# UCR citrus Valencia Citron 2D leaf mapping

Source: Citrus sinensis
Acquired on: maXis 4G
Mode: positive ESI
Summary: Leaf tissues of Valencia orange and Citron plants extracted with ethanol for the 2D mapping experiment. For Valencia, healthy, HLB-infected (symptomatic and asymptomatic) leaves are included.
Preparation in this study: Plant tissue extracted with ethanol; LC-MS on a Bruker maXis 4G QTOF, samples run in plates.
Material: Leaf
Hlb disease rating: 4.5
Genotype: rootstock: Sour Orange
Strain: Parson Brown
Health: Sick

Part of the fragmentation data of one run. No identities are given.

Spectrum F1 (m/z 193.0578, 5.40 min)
- ++++ (over 70%): 170.040, 179.045
- +++ (30 to 70%): 161.034
- ++ (10 to 30%): 121.109, 128.061, 134.012, 155.087, 170.207, 173.045, 174.101, 178.056, 183.078, 184.056, 191.056

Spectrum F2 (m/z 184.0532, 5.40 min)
- ++++ (over 70%): 170.042, 179.047
- +++ (30 to 70%): 182.050
- ++ (10 to 30%): 141.955, 142.990, 152.032, 156.043, 156.089, 157.065, 159.971, 161.038, 177.176, 177.980, 178.983

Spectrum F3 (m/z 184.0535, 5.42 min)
- ++++ (over 70%): 170.044
- +++ (30 to 70%): 161.040, 179.048
- ++ (10 to 30%): 110.995, 153.075, 155.982, 159.955, 159.970, 169.999, 180.030, 182.047
- + (up to 10%): 96.990, 134.944, 141.957

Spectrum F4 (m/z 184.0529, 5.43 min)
- ++++ (over 70%): 161.036, 170.039
- +++ (30 to 70%): 152.032, 179.047
- ++ (10 to 30%): 129.064, 159.967, 163.032, 182.051, 184.054
- + (up to 10%): 113.964, 133.978, 147.012, 162.942, 172.042

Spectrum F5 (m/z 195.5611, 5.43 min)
- ++++ (over 70%): 170.042
- +++ (30 to 70%): 161.037, 193.059
- ++ (10 to 30%): 152.030, 179.045, 182.052, 184.050
- + (up to 10%): 143.027, 171.038, 173.046, 174.057, 174.969, 183.084, 191.058

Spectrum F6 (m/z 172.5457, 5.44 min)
- ++++ (over 70%): 170.043
- +++ (30 to 70%): 150.016
- ++ (10 to 30%): 122.023, 130.002, 131.081, 133.041, 142.047, 155.084, 161.037, 163.034
- + (up to 10%): 131.010, 147.041, 162.042, 165.992

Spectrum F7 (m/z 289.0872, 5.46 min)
- ++++ (over 70%): 266.070, 275.077
- ++ (10 to 30%): 229.087, 251.068, 257.068
- + (up to 10%): 161.035, 175.040, 211.075, 213.056, 267.077, 269.077, 276.081, 285.043, 287.086

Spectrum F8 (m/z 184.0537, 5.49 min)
- ++++ (over 70%): 170.044
- +++ (30 to 70%): 161.037, 179.048
- ++ (10 to 30%): 128.062, 152.032, 159.970
- + (up to 10%): 113.036, 132.037, 141.956, 143.026, 154.027, 155.087, 176.063, 176.969

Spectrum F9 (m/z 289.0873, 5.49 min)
- ++++ (over 70%): 266.073, 275.077
- +++ (30 to 70%): 229.087
- ++ (10 to 30%): 251.071, 257.070, 276.080
- + (up to 10%): 175.039, 187.027, 211.078, 229.052, 266.022, 266.109, 278.073, 285.040

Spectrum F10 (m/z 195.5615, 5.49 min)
- ++++ (over 70%): 161.036, 170.043
- +++ (30 to 70%): 152.032, 193.058
- ++ (10 to 30%): 143.027, 174.971, 179.048, 182.051, 184.054
- + (up to 10%): 129.070, 164.041, 170.197, 173.043, 180.048

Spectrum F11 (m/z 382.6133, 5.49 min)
- ++++ (over 70%): 371.104
- +++ (30 to 70%): 266.070, 275.080, 303.052
- ++ (10 to 30%): 151.033, 159.042, 187.041, 237.045, 271.032, 277.079, 316.069, 342.206, 345.222, 362.099

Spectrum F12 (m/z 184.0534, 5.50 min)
- ++++ (over 70%): 170.042
- +++ (30 to 70%): 141.956, 143.998, 159.972, 161.046, 177.982
- ++ (10 to 30%): 115.031, 115.059, 119.987, 152.034, 164.858, 172.966, 179.047, 184.056

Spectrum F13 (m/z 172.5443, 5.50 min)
- ++++ (over 70%): 150.014
- ++ (10 to 30%): 109.058, 132.000, 145.051, 161.036, 170.039
- + (up to 10%): 74.975, 84.956, 153.959, 169.030

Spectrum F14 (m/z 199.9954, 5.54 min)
- ++++ (over 70%): 199.996
- ++ (10 to 30%): 106.991, 114.974, 139.078, 158.002, 158.972, 167.037, 173.064, 176.018, 176.982, 181.984, 194.989
- + (up to 10%): 170.072, 175.979

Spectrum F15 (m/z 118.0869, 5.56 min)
- ++++ (over 70%): 118.086
- + (up to 10%): 105.537

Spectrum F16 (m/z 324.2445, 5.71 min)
- ++++ (over 70%): 324.247
- ++ (10 to 30%): 175.123, 280.183, 297.109, 300.906
- + (up to 10%): 83.022, 155.078, 173.068, 239.067, 248.945, 271.096, 281.083, 295.206, 322.217

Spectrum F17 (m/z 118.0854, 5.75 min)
- ++++ (over 70%): 118.087
- + (up to 10%): 76.929

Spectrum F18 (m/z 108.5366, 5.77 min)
- ++++ (over 70%): 87.005
- +++ (30 to 70%): 96.007
- + (up to 10%): 94.013, 95.008, 98.015, 105.019

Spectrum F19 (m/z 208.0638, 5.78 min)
- ++++ (over 70%): 185.050
- +++ (30 to 70%): 125.986, 194.053, 208.061
- ++ (10 to 30%): 135.152, 143.999, 147.007, 153.072, 169.009, 169.960, 184.964, 185.208, 198.072, 200.053

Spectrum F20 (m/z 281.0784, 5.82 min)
- ++++ (over 70%): 281.082
- ++ (10 to 30%): 84.959, 125.131, 181.088, 196.114, 217.190, 257.987, 258.969
- + (up to 10%): 200.942, 204.033, 248.069, 255.260, 256.950, 269.914

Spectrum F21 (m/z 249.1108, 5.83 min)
- ++++ (over 70%): 249.112
- ++ (10 to 30%): 133.058, 182.044, 202.951
- + (up to 10%): 74.932, 84.088, 84.960, 93.071, 180.081, 190.095, 196.110, 201.175, 205.024, 233.092

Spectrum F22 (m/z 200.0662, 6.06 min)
- ++++ (over 70%): 177.049, 186.056
- +++ (30 to 70%): 168.044, 176.979
- ++ (10 to 30%): 115.051, 133.015, 155.974, 174.972, 176.059, 177.015, 185.046, 193.976, 194.993, 195.970

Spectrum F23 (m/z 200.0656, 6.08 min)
- ++++ (over 70%): 168.046, 176.041, 177.048, 186.056
- +++ (30 to 70%): 176.979, 185.050
- ++ (10 to 30%): 118.922, 145.066, 157.042, 159.039, 168.181, 173.059, 175.970, 176.015

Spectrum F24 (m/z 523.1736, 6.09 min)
- ++++ (over 70%): 265.084
- ++ (10 to 30%): 266.086, 281.079
- + (up to 10%): 282.084, 299.089

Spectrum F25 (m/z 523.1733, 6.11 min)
- ++++ (over 70%): 265.084
- ++ (10 to 30%): 266.089, 281.082
- + (up to 10%): 259.098, 267.095, 299.085, 399.117, 410.125, 416.128, 521.151

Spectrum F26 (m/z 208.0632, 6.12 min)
- ++++ (over 70%): 176.043, 185.048, 194.053
- ++ (10 to 30%): 143.997, 156.027, 157.069, 167.039, 199.058, 208.066
- + (up to 10%): 84.958, 149.026, 162.051, 184.967, 205.049

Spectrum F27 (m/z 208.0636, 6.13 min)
- ++++ (over 70%): 176.044, 185.048
- ++ (10 to 30%): 84.961, 129.034, 143.998, 151.049, 154.003, 167.040, 179.087, 186.967, 194.054, 199.238, 208.064
- + (up to 10%): 143.059

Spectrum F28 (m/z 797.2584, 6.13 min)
- ++++ (over 70%): 281.079
- +++ (30 to 70%): 299.089, 539.167
- ++ (10 to 30%): 282.083, 540.173
- + (up to 10%): 322.106, 536.166

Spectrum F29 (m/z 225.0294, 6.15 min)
- ++++ (over 70%): 141.015, 211.019
- +++ (30 to 70%): 202.013, 203.012, 214.024
- ++ (10 to 30%): 159.970, 184.969, 193.009, 193.973, 201.950, 202.844, 212.016
- + (up to 10%): 158.957, 185.048

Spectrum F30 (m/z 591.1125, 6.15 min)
- ++++ (over 70%): 333.021
- ++ (10 to 30%): 334.025, 335.021, 337.102
- + (up to 10%): 232.003, 259.043, 281.065, 299.093, 339.022, 351.033, 352.030, 459.054

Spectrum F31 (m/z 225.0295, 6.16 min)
- ++++ (over 70%): 141.013, 211.016, 214.023
- ++ (10 to 30%): 174.193, 182.984, 184.966, 201.940, 202.018, 203.015, 207.793, 212.019, 212.029, 222.011, 223.027

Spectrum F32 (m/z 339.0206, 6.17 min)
- ++++ (over 70%): 337.104
- ++ (10 to 30%): 140.030, 141.014, 232.010
- + (up to 10%): 178.030, 186.026, 254.006, 261.061, 296.977, 306.057, 307.044, 308.912, 322.923, 337.002

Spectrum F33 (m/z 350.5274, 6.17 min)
- ++++ (over 70%): 195.027
- +++ (30 to 70%): 339.021, 348.025
- ++ (10 to 30%): 121.104, 128.010, 140.031, 141.016, 186.021, 232.009, 233.976, 250.020, 252.008, 330.108, 340.017

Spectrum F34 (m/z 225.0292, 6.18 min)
- ++++ (over 70%): 141.015
- +++ (30 to 70%): 177.981, 202.014, 212.019
- ++ (10 to 30%): 126.006, 138.035, 142.017, 203.011, 210.077, 211.016, 218.947, 219.079, 223.030, 225.027

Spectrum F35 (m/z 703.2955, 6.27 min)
- ++++ (over 70%): 703.298
- ++ (10 to 30%): 658.256, 659.267, 700.355
- + (up to 10%): 469.146, 483.155, 497.180, 498.186, 509.388, 515.193, 558.222, 657.253, 685.293, 699.355

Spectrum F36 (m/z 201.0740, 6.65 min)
- ++++ (over 70%): 178.056
- +++ (30 to 70%): 176.977, 187.063, 192.071, 201.072
- ++ (10 to 30%): 131.051, 149.026, 149.042, 158.964, 174.028, 177.049, 178.198, 186.230, 199.065

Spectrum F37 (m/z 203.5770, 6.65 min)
- ++++ (over 70%): 178.059
- +++ (30 to 70%): 187.062, 201.073
- ++ (10 to 30%): 159.046, 169.052, 190.067, 192.076
- + (up to 10%): 99.984, 147.035, 165.050, 169.022, 192.035, 193.009, 199.146

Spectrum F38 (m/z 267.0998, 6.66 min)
- ++++ (over 70%): 267.098
- ++ (10 to 30%): 134.937, 255.117
- + (up to 10%): 105.036, 132.001, 142.985, 167.067, 192.983, 194.134, 220.931, 226.777, 234.034, 237.917, 259.917

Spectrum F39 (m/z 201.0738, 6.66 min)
- ++++ (over 70%): 178.057, 187.062, 201.074
- +++ (30 to 70%): 169.050, 176.981
- ++ (10 to 30%): 134.943, 145.996, 146.053, 148.049, 173.053, 179.056, 181.989, 190.069, 194.991

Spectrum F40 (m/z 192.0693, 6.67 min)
- ++++ (over 70%): 178.055, 187.062, 190.068
- +++ (30 to 70%): 169.055, 180.779, 182.074
- ++ (10 to 30%): 115.057, 116.958, 129.071, 130.042, 132.087, 167.981, 170.044, 182.045

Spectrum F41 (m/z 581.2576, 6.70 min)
- ++++ (over 70%): 581.255
- + (up to 10%): 97.103, 171.088, 243.078, 306.063, 334.900, 337.109, 355.136, 359.863, 395.171, 478.906, 479.306, 505.942, 523.936

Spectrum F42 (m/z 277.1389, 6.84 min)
- ++++ (over 70%): 277.140
- ++ (10 to 30%): 131.000, 149.012, 156.035
- + (up to 10%): 93.068, 99.986, 132.028, 147.035, 213.924, 216.971, 221.035, 229.995, 251.042, 253.014

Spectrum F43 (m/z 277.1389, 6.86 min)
- ++++ (over 70%): 277.138
- ++ (10 to 30%): 156.036
- + (up to 10%): 95.084, 109.097, 124.997, 131.003, 147.032, 149.011, 167.025, 196.115, 217.042, 229.995, 234.950, 253.013

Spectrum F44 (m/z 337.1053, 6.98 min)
- ++++ (over 70%): 337.103
- ++ (10 to 30%): 242.924, 308.744, 335.217
- + (up to 10%): 229.087, 245.877, 266.954, 275.937, 282.033, 284.114, 301.011, 306.746, 326.925, 333.097

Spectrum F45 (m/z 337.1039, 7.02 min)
- ++++ (over 70%): 337.103
- ++ (10 to 30%): 149.054, 177.053, 271.897, 280.089, 300.909, 312.926, 316.105
- + (up to 10%): 254.921, 294.906, 306.124, 330.112, 330.719, 335.227

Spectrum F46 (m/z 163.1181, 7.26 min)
- ++++ (over 70%): 163.118
- ++ (10 to 30%): 141.084, 149.104
- + (up to 10%): 107.086, 118.064, 121.088, 135.095, 135.944, 142.980, 148.081, 150.118, 157.044, 161.137

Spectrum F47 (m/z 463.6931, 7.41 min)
- ++++ (over 70%): 463.691
- +++ (30 to 70%): 130.049
- ++ (10 to 30%): 305.055, 324.115, 335.261, 417.041, 419.841
- + (up to 10%): 201.047, 287.133, 325.886, 328.877, 407.166, 418.985, 433.681

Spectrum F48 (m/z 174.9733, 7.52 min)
- ++++ (over 70%): 174.971
- ++ (10 to 30%): 133.965, 142.045, 146.997, 152.060, 161.038
- + (up to 10%): 141.958, 145.000, 153.934, 156.032, 156.958, 163.007, 170.093

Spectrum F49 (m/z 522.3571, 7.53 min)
- ++++ (over 70%): 184.073, 522.361
- ++ (10 to 30%): 104.109, 124.980, 124.999, 217.014, 331.219, 387.108, 411.733, 451.967, 497.114, 498.486, 507.486, 519.005

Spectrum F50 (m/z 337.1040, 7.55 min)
- ++++ (over 70%): 294.914, 297.354, 315.102
- +++ (30 to 70%): 226.980, 235.087, 237.906, 273.177, 274.173, 298.868, 308.910, 309.910, 316.148, 322.849, 326.920

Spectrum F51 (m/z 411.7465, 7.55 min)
- ++++ (over 70%): 411.744
- ++ (10 to 30%): 367.183, 370.882, 388.892
- + (up to 10%): 243.062, 243.095, 274.889, 283.137, 319.971, 354.884, 388.851, 397.749, 405.124, 409.219

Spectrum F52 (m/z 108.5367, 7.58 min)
- ++++ (over 70%): 95.999, 98.002, 98.013
- +++ (30 to 70%): 106.024

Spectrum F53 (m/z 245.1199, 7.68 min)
- ++++ (over 70%): 245.118
- +++ (30 to 70%): 189.052
- ++ (10 to 30%): 187.033, 190.063, 210.069, 219.053, 229.092, 242.110
- + (up to 10%): 124.078, 129.071, 141.072, 194.069, 195.048, 200.945

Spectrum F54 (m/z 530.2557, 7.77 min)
- ++++ (over 70%): 189.057, 485.195
- +++ (30 to 70%): 203.071, 283.134
- ++ (10 to 30%): 190.058, 255.104, 377.097, 486.199
- + (up to 10%): 131.051, 229.083, 269.114, 284.135, 295.130, 530.262

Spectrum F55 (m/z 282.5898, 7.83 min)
- ++++ (over 70%): 271.081
- ++ (10 to 30%): 159.045, 172.952, 193.944, 262.073, 275.041, 281.085
- + (up to 10%): 94.940, 154.089, 168.085, 185.100, 198.111, 202.080, 202.950

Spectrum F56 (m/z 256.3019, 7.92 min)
- ++++ (over 70%): 189.054, 205.049, 229.047, 252.945
- +++ (30 to 70%): 161.060, 176.935, 201.060, 217.051, 224.023, 227.070, 234.943, 242.015, 248.149, 253.273

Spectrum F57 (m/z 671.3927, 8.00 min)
- ++++ (over 70%): 345.240, 349.142
- +++ (30 to 70%): 346.245
- ++ (10 to 30%): 125.058, 243.173, 350.146
- + (up to 10%): 81.030, 203.181, 244.178, 347.248

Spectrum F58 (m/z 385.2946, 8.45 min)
- ++++ (over 70%): 385.292
- + (up to 10%): 179.215, 195.961, 205.073, 251.915, 296.871, 306.914, 333.873, 336.887, 350.784, 352.894, 360.909, 363.964, 379.064

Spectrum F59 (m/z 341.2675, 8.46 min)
- ++++ (over 70%): 341.268
- ++ (10 to 30%): 318.354
- + (up to 10%): 192.849, 201.041, 212.919, 236.912, 280.912, 300.892, 306.910, 314.221, 329.884, 336.864, 338.865, 339.282

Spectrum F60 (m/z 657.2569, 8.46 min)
- ++++ (over 70%): 597.231, 657.256
- +++ (30 to 70%): 598.237
- ++ (10 to 30%): 469.189, 481.154, 496.171, 569.241, 570.250, 571.246, 599.239
- + (up to 10%): 427.161, 570.225, 595.159, 600.236

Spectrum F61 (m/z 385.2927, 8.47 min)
- ++++ (over 70%): 385.294
- ++ (10 to 30%): 186.930, 194.933, 195.027, 283.945, 327.844, 332.876, 336.214, 339.901, 355.139, 367.885, 368.882, 375.123, 379.087

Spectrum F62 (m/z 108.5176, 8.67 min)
- ++++ (over 70%): 96.008
- +++ (30 to 70%): 88.004, 98.013, 99.952, 105.016

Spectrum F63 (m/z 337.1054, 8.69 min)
- ++++ (over 70%): 337.106
- ++ (10 to 30%): 294.918, 298.902, 315.179
- + (up to 10%): 170.039, 176.022, 207.115, 236.941, 271.912, 294.872, 305.021, 308.901, 316.933, 326.911

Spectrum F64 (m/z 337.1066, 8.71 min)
- ++++ (over 70%): 337.104
- ++ (10 to 30%): 147.133, 189.163, 198.872, 229.056, 242.957, 248.009, 291.893, 323.390, 326.099, 329.378
- + (up to 10%): 218.974, 264.159, 285.043

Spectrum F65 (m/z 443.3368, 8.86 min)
- ++++ (over 70%): 403.189, 443.332
- ++ (10 to 30%): 367.875, 404.193
- + (up to 10%): 175.837, 194.909, 198.014, 295.913, 383.207, 388.452, 395.208, 402.688, 408.815, 409.191

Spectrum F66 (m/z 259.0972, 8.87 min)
- ++++ (over 70%): 259.097
- ++ (10 to 30%): 217.049, 227.073, 229.050
- + (up to 10%): 189.041, 189.056, 201.058, 205.051, 217.090, 226.059, 234.941, 243.070, 244.072, 252.950

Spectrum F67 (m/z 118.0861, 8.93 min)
- ++++ (over 70%): 118.086
- ++ (10 to 30%): 108.014

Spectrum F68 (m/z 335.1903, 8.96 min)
- ++++ (over 70%): 165.002, 209.096, 333.148
- +++ (30 to 70%): 115.077, 136.009, 193.045, 229.150, 261.910, 276.897, 294.123, 299.908, 304.945, 316.104, 332.986

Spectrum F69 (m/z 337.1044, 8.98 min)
- ++++ (over 70%): 337.104
- ++ (10 to 30%): 290.889, 303.183, 335.158
- + (up to 10%): 85.091, 163.040, 179.004, 211.949, 224.200, 225.048, 280.231, 305.181, 321.071, 330.835

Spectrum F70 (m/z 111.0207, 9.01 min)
- ++++ (over 70%): 97.008
- +++ (30 to 70%): 96.011, 106.016
- ++ (10 to 30%): 87.005, 88.003, 90.950, 100.012

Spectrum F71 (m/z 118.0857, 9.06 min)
- ++++ (over 70%): 118.086
- ++ (10 to 30%): 95.031

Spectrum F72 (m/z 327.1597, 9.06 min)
- ++++ (over 70%): 327.162
- ++ (10 to 30%): 169.077, 203.038, 239.074, 241.050, 259.106, 271.103, 273.107, 285.119, 297.116
- + (up to 10%): 156.089, 249.967, 279.896, 290.140

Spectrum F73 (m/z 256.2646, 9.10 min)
- ++++ (over 70%): 256.266
- ++ (10 to 30%): 229.052, 234.941, 244.073
- + (up to 10%): 102.091, 117.119, 135.082, 159.035, 217.046, 217.081, 236.945, 239.154, 246.939, 252.949

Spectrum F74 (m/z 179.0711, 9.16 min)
- ++++ (over 70%): 179.068
- ++ (10 to 30%): 139.953
- + (up to 10%): 152.951, 154.954, 157.975, 162.094, 172.977

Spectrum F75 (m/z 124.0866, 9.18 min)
- ++++ (over 70%): 124.089
- + (up to 10%): 84.958, 108.044, 115.963, 118.035

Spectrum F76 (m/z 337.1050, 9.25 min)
- ++++ (over 70%): 337.103
- ++ (10 to 30%): 180.932, 261.866, 302.677
- + (up to 10%): 211.068, 230.941, 243.063, 256.171, 260.100, 270.023, 308.881, 313.906, 327.911, 328.248

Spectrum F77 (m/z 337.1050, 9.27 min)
- ++++ (over 70%): 337.101
- ++ (10 to 30%): 133.080, 229.086, 230.928, 308.904, 315.130
- + (up to 10%): 83.081, 197.029, 259.101, 274.022, 288.696, 309.900, 330.925, 331.222

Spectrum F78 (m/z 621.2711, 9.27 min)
- ++++ (over 70%): 621.272
- + (up to 10%): 157.041, 316.986, 433.198, 445.204, 449.833, 456.053, 473.200, 474.205, 519.241, 521.254, 522.256, 547.230, 560.100

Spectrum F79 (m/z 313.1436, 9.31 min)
- ++++ (over 70%): 313.139
- ++ (10 to 30%): 149.062, 187.036, 201.088, 248.095, 257.084, 270.184, 271.102, 272.086, 300.915
- + (up to 10%): 110.097, 182.116, 301.170, 309.714

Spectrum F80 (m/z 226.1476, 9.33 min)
- ++++ (over 70%): 212.136
- +++ (30 to 70%): 149.014, 167.022, 203.131
- ++ (10 to 30%): 83.088, 95.086, 131.001, 202.978, 212.067
- + (up to 10%): 147.049, 182.929, 203.066, 221.155, 224.152

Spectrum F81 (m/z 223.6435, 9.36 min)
- ++++ (over 70%): 212.136
- +++ (30 to 70%): 131.000, 149.014
- ++ (10 to 30%): 85.100, 123.107, 137.966, 167.024, 184.965, 194.121, 200.145, 203.133, 214.988
- + (up to 10%): 127.975, 192.901

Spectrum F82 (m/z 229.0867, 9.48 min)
- ++++ (over 70%): 229.086
- ++ (10 to 30%): 175.037
- + (up to 10%): 131.049, 162.048, 176.039, 181.953, 184.128, 187.042, 189.055, 201.060, 211.072, 213.053, 214.060, 225.142

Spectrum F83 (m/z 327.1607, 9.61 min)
- ++++ (over 70%): 271.104, 285.115, 297.112
- +++ (30 to 70%): 152.059, 212.074, 239.074, 241.051, 253.104, 256.901, 263.920, 279.991, 297.064, 303.967, 325.305

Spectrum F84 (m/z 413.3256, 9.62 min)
- ++++ (over 70%): 413.327
- ++ (10 to 30%): 176.983, 205.193, 218.824, 265.122, 268.191, 372.152, 392.367, 395.332, 395.362
- + (up to 10%): 244.224, 312.750, 320.882, 352.899

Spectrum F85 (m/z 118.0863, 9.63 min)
- ++++ (over 70%): 118.086
- ++ (10 to 30%): 116.976
- + (up to 10%): 117.876, 117.960, 117.975

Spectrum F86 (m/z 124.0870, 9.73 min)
- ++++ (over 70%): 124.087
- + (up to 10%): 115.959

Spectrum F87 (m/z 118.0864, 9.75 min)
- ++++ (over 70%): 118.085
- + (up to 10%): 108.038

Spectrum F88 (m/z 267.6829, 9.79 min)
- ++++ (over 70%): 254.173, 256.172
- +++ (30 to 70%): 212.147, 221.157, 236.158, 238.917, 245.167, 261.935
- ++ (10 to 30%): 84.086, 194.908, 235.802, 244.861, 244.907, 265.156

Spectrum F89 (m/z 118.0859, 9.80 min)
- ++++ (over 70%): 118.085
- ++ (10 to 30%): 104.034
- + (up to 10%): 76.927, 104.938

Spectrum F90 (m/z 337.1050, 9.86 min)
- ++++ (over 70%): 337.104
- ++ (10 to 30%): 107.032, 134.111, 191.993, 218.066, 260.916, 282.886, 296.905, 300.255, 301.872, 315.129, 315.205, 331.859, 335.019

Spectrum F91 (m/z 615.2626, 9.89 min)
- ++++ (over 70%): 539.240
- +++ (30 to 70%): 540.235, 615.259
- ++ (10 to 30%): 524.223, 541.245, 593.276
- + (up to 10%): 259.094, 313.797, 337.082, 463.089, 510.208, 539.150, 612.413, 612.909
